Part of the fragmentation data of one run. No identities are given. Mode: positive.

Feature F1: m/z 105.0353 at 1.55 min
81.033/15
105.035/100

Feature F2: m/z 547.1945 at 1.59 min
201.067/4
233.080/14
235.087/4
267.119/3
306.041/3
334.903/3
336.886/4
336.983/3
337.108/100
338.109/12
339.085/3
339.115/2
340.109/3
365.130/3

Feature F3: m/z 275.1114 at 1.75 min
163.136/19
219.064/20
247.060/14
259.103/46
275.112/100

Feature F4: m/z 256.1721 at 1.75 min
95.090/11
99.072/13
127.131/16
134.134/18
195.132/13
237.219/9
239.130/50
239.152/100
245.021/10
249.082/14

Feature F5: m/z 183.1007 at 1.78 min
113.950/12
141.944/19
147.087/11
156.107/27
159.949/11
159.974/17
165.126/21
181.047/13
183.104/100

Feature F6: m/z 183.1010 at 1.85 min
90.942/11
92.983/12
109.105/10
118.943/11
123.078/15
131.979/12
137.103/10
141.946/10
150.958/15
159.943/16
159.977/16
165.098/10
166.091/11
183.104/100

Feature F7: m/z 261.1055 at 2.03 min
105.037/7
149.979/10
161.094/7
165.057/6
179.108/11
196.987/4
225.159/4
235.051/7
242.135/7
243.032/8
243.064/6
243.170/5
251.091/13
261.106/100

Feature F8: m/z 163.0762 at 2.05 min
105.036/25
144.080/10
163.073/100

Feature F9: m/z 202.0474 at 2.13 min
87.029/14
119.067/12
137.117/12
155.034/3
161.104/12
165.031/12
167.030/8
202.047/100

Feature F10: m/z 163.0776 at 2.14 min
97.028/9
104.997/12
105.031/12
116.990/10
163.077/100

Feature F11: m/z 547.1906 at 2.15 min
115.940/3
127.081/3
178.999/3
197.085/4
205.032/3
221.124/3
233.078/17
336.963/4
337.036/6
337.105/100
338.104/21
339.085/5
349.114/4
402.868/3

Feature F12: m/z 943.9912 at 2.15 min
77.887/21
261.046/100
267.055/33
279.125/62
328.041/62
369.136/41
388.042/69
554.940/64
573.165/32
663.320/44
789.967/38
800.286/28
879.134/64
930.836/37

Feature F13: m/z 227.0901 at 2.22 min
121.923/13
162.100/33
163.018/59
166.069/34
167.071/100
175.023/10
181.081/37
195.054/27
203.032/34
209.086/48
211.058/31
211.102/38
215.008/23

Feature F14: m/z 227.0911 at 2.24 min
139.078/14
149.050/30
152.048/16
165.055/15
166.070/19
167.068/26
179.027/19
182.129/17
195.052/17
195.071/12
209.075/13
209.194/12
211.088/15
227.090/100

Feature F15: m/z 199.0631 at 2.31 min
128.954/12
140.047/58
153.043/17
165.090/14
173.076/14
181.055/28
182.029/7
197.002/15
199.059/100

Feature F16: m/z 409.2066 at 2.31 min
159.049/3
171.098/3
276.064/4
282.087/4
304.088/4
339.214/3
346.106/3
364.052/3
391.145/5
391.183/13
392.209/4
407.088/4
407.202/4
409.205/100

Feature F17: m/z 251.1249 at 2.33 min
137.009/3
149.092/2
169.051/2
192.060/2
247.076/3
251.125/100

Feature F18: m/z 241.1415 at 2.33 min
105.033/6
139.082/14
163.014/4
177.128/6
194.066/7
195.070/8
197.106/7
223.078/13
224.129/8
241.141/100

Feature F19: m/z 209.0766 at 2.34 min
95.044/32
97.988/65
105.017/100
119.086/26
149.056/67
167.082/63
177.050/48
181.068/26
181.086/46

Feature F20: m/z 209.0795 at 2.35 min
99.045/7
105.037/10
107.048/4
149.058/9
163.022/2
163.080/6
193.055/4
207.044/6
209.077/100

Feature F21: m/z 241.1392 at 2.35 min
93.053/10
93.074/11
97.061/11
99.047/14
137.025/12
141.089/15
143.106/12
164.081/11
167.071/11
171.130/14
176.076/13
181.130/12
211.136/11
241.141/100

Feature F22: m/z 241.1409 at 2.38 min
109.094/15
139.159/23
151.088/19
163.083/20
164.066/17
197.055/26
217.073/12
223.101/22
223.136/16
224.087/21
224.134/11
225.107/22
225.158/14
241.142/100

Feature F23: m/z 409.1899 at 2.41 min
152.013/14
178.993/11
182.968/17
196.063/15
257.059/12
268.067/11
270.957/10
339.218/10
340.213/9
375.109/12
391.175/10
407.090/19
407.194/83
409.192/100

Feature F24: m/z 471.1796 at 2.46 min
193.085/17
197.053/17
209.080/33
234.082/22
243.062/15
261.053/17
261.105/33
283.167/18
365.140/14
371.060/18
372.070/14
378.157/16
469.159/41
471.180/100

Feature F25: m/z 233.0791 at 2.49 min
152.082/2
197.008/3
197.123/5
214.133/1
214.990/4
215.021/4
215.120/4
231.138/1
233.081/100

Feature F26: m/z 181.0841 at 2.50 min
95.075/10
113.963/22
124.049/21
125.059/11
156.068/7
159.973/42
161.891/10
163.093/24
165.090/16
177.977/25
181.082/100

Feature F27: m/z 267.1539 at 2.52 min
108.852/24
108.998/17
129.092/63
209.120/79
223.112/51
233.144/82
248.103/49
249.109/100
249.235/95
265.136/50

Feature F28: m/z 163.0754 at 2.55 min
105.011/100
105.037/76
106.033/72
107.093/65

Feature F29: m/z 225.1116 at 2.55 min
101.065/100
137.098/47
141.101/82
161.063/88
178.073/99
183.107/65
189.010/59
189.132/61
206.172/70
207.108/35
208.130/22
209.130/83

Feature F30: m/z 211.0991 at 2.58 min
105.020/18
105.036/35
121.103/10
131.078/13
149.007/12
149.057/100
150.092/10
167.041/10
167.077/11
177.098/14
181.087/10
193.136/11
195.103/11
211.098/36

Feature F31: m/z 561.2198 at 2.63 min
167.071/7
213.035/16
231.055/43
249.062/36
250.070/8
336.990/8
337.102/30
338.121/7
351.178/9
365.134/8
387.132/100
388.132/32
389.143/9
405.155/11

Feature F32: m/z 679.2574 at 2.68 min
167.073/1
249.109/2
305.802/1
330.076/1
331.082/1
337.104/45
338.102/7
339.176/1
340.104/2
365.047/6
365.134/100
366.081/1
366.135/21
367.148/4

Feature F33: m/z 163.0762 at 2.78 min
105.034/100
106.041/7
141.901/7
145.103/25

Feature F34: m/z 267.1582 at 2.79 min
95.054/3
129.057/3
131.067/4
141.073/3
141.092/5
180.114/3
191.109/4
207.105/3
219.094/3
231.128/3
249.112/27
249.151/3
250.120/5
267.157/100

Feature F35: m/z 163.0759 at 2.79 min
105.033/14
163.078/100

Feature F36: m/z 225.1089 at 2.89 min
93.070/8
94.938/9
97.063/10
99.081/11
105.038/7
123.080/7
131.086/9
167.092/8
189.109/8
191.025/7
191.106/8
201.937/8
209.149/41
225.106/100

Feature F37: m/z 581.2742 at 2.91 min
209.087/2
250.146/4
265.087/3
265.147/7
266.156/3
267.152/100
268.157/13
269.171/3
337.046/5
337.098/20
338.095/5
353.077/3
366.146/2
579.210/4

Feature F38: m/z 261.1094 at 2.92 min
99.036/30
134.110/55
154.098/49
173.117/35
179.080/44
197.121/100
207.142/35
209.161/49
210.155/46
211.078/32
215.094/40
215.121/34
225.152/27
227.158/78

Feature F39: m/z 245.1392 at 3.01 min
94.076/14
98.987/13
125.100/19
140.100/8
162.006/11
189.113/17
203.029/21
219.006/10
227.113/8
229.104/14
229.188/10
233.104/12
237.021/10
245.143/100

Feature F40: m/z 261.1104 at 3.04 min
155.036/7
165.066/5
169.130/6
198.117/6
227.125/14
227.156/16
243.031/6
243.096/11
243.128/6
243.165/7
244.148/6
245.080/5
245.140/6
261.110/100

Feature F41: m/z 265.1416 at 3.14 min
123.058/11
133.025/10
173.042/10
185.114/14
190.113/17
205.090/12
209.119/10
213.102/9
217.094/9
219.095/10
223.056/9
249.005/14
249.106/67
265.139/100

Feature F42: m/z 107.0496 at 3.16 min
91.825/5
107.053/100

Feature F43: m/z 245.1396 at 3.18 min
93.075/6
121.102/19
125.062/6
135.115/7
139.115/6
163.115/10
181.119/6
203.030/8
209.104/7
211.068/4
227.039/6
227.135/16
229.147/5
245.143/100

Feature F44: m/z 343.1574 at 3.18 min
105.037/18
106.036/5
163.027/3
163.077/100
164.071/9
165.079/4
169.052/16
170.057/10
171.062/8
181.048/6
184.070/3
323.152/4
341.057/5
341.159/15

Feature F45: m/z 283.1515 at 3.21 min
83.089/16
107.053/12
129.093/14
141.060/16
157.135/14
163.128/12
171.125/19
177.152/13
223.132/13
246.118/13
263.133/12
266.260/17
281.129/14
283.147/100

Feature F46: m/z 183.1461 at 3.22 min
91.051/1
95.077/2
123.025/1
141.947/1
142.957/1
156.054/2
156.138/59
157.072/1
157.141/4
165.091/4
167.069/2
167.096/2
177.965/1
183.149/100

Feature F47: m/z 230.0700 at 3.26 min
105.036/82
145.020/24
149.063/32
150.065/45
160.990/31
163.031/23
179.003/21
196.993/24
197.013/35
207.054/31
212.099/76
215.022/100
225.062/17
230.070/33

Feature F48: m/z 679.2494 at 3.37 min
243.097/2
277.121/2
335.179/5
337.102/48
338.066/2
338.114/12
351.183/2
351.223/2
365.136/100
366.067/2
366.141/24
367.121/2
367.151/3
367.215/2

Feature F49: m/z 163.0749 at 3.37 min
105.017/73
105.034/100
131.048/50
142.069/21

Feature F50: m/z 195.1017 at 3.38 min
135.040/16
172.993/9
195.098/100

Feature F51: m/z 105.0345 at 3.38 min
77.553/4
81.714/3
105.035/100

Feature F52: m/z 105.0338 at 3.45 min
105.036/57
105.070/100

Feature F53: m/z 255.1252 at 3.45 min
105.035/20
117.077/25
149.062/100
163.072/28
179.072/27
179.088/28
200.157/27
215.012/19
225.014/28
231.112/30
234.109/30
237.110/21
237.204/20
238.230/21

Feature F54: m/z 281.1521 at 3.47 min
85.100/53
105.033/50
107.049/68
132.025/48
133.068/46
147.080/59
160.995/40
161.095/47
175.114/74
187.114/49
195.084/41
209.198/67
219.089/50
265.251/100

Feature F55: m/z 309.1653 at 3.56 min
85.062/18
105.066/23
107.047/20
111.114/25
177.108/20
187.092/26
221.156/22
235.143/19
254.018/20
275.213/20
291.207/33
307.149/33
307.183/22
309.168/100

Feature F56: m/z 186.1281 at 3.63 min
97.100/77
101.055/81
125.061/66
127.091/100
145.071/84
149.097/92
163.020/64
163.104/58
163.118/86
165.005/66

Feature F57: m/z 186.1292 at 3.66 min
116.936/12
127.069/13
139.083/11
139.109/18
157.139/22
163.116/100
163.968/12
164.098/12
167.045/11
169.065/14
171.059/15
181.127/9

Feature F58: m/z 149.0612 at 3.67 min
88.005/2
105.038/11
123.086/2
142.845/1
149.061/100

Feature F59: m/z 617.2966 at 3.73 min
107.053/18
139.076/54
140.081/21
259.110/19
281.149/30
283.062/18
301.123/100
305.117/25
305.147/21
306.137/19
318.190/19
338.098/19
339.227/22
415.184/18

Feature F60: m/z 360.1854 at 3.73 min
105.033/11
163.076/100
163.120/8
163.865/9
164.037/8
164.081/23
171.104/8
212.128/9
214.153/8
282.103/8
285.063/10
286.145/9
290.092/11
307.144/9

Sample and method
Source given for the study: environmental samples
MS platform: maXis
This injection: treatment: cadaver decomposition; method: reverse phase C18, positive ESI, maXis II; material: soil swab near human cadaver; setting: semi-arid steppe facility
Project: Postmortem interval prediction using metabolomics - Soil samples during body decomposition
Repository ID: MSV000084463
